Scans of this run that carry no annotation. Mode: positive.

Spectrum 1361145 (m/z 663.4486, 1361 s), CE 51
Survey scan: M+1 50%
[
    644.3508|4
    551.3228|2
    546.3302|2
    495.3195|1
    495.2620|44
    439.8709|1
    439.1993|100
    383.1374|56
    363.1674|3
    357.7033|3
    355.1685|2
    327.0771|29
    321.2399|1
    321.1400|1
    307.1065|6
    251.0453|9
    217.0470|2
    202.1007|2
    164.1161|3
    157.0963|3
    155.0800|2
    149.0931|2
    147.1138|4
    136.0603|14
    119.0837|2
    119.0335|7
]

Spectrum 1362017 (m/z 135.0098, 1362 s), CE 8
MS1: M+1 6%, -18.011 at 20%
[
    135.0099|100
    116.9987|2
    111.0897|3
    109.0763|2
    108.9937|5
    108.0869|3
    108.0145|3
    107.0490|3
    107.0129|2
    106.0030|1
    104.9980|3
]

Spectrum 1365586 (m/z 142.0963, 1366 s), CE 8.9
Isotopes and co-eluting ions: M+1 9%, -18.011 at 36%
[
    142.0966|100
    127.0612|3
    125.1292|2
    113.0029|4
    111.0936|1
    103.9539|4
    100.0855|2
]

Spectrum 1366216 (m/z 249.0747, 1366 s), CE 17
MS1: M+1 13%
[
    249.0737|13
    233.0740|1
    230.0796|3
    223.9742|100
    222.0902|2
    203.0772|1
    201.0527|1
    196.9639|17
    175.0354|1
    163.0827|2
    141.1022|2
    108.0784|2
    106.0848|3
    102.0891|1
]

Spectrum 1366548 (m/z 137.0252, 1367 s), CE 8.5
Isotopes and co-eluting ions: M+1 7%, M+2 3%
[
    137.0247|100
    125.0974|6
    121.9089|2
    121.0756|6
    121.0376|1
    120.9917|4
    120.0172|7
    119.0156|19
    106.9985|1
    105.9990|6
]

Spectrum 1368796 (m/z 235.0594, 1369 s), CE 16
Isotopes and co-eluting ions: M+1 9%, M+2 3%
[
    235.0591|100
    217.0656|2
    217.0519|4
    186.1828|1
    134.1128|3
    124.0505|1
]

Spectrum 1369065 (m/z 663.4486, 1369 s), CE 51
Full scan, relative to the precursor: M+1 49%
[
    660.4943|4
    496.2647|2
    496.0018|2
    495.2616|43
    479.2338|3
    439.2000|100
    411.1003|2
    400.0909|3
    384.2617|2
    383.6578|2
    383.4123|2
    383.1386|74
    363.1674|5
    327.0742|38
    321.1463|3
    280.1145|4
    251.0441|4
    216.1244|3
    178.1268|3
    164.1384|2
    147.1139|5
    136.0604|13
    132.0875|5
    129.0341|4
    127.0847|4
    127.0727|4
    114.0866|6
    112.8919|3
]

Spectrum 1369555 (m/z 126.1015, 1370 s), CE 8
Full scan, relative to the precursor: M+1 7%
[
    126.1013|100
    124.0869|2
]

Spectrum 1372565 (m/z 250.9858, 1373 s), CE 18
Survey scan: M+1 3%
[
    250.9854|8
    234.0119|1
    223.9748|100
    196.9641|15
    161.0529|1
    143.0732|1
    142.1310|1
    132.1356|1
    114.1252|1
    111.0901|1
]

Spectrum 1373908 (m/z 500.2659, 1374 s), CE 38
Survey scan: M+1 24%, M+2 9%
[
    480.2900|4
    426.2466|4
    415.1462|4
    378.1387|5
    311.2654|4
    310.1822|4
    283.2607|7
    272.1170|4
    242.2058|3
    238.1099|8
    237.1699|4
    216.1195|9
    207.1825|7
    187.0963|4
    177.0872|4
    147.0880|3
    145.0429|4
    143.0241|4
    133.0836|6
    129.0949|5
    125.1065|4
    112.8957|6
    109.1013|4
    109.0255|4
    104.0400|4
    103.0727|4
    103.0374|100
    102.0918|6
]

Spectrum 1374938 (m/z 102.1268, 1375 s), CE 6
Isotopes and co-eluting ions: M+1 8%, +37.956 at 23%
[
    102.1267|100
    102.0885|3
    102.0532|8
    101.0667|2
]

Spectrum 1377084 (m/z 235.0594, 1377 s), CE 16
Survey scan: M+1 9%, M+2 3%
[
    235.0578|100
    217.0462|4
    178.0723|8
    151.1028|4
    148.0148|2
    138.1230|6
    134.1127|5
    133.0300|2
]

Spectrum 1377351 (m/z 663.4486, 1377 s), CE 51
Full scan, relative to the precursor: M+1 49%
[
    661.3472|3
    551.3250|2
    516.3654|2
    507.2729|2
    495.2612|68
    467.2971|3
    442.2118|3
    440.1782|2
    439.1989|100
    419.2151|4
    383.1374|98
    361.0797|6
    327.2048|2
    327.0771|55
    307.1044|6
    255.2276|5
    251.0439|7
    166.1300|5
    149.1279|3
    149.0163|2
    147.1142|17
    143.1037|5
    137.0608|7
    136.0603|24
    123.1161|7
    119.0193|2
    106.0712|3
    105.0656|3
]

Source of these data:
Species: Homo sapiens
MS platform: Agilent 6550 QTOF
Material: follicular fluid
Method: HILIC positive mode
Sample: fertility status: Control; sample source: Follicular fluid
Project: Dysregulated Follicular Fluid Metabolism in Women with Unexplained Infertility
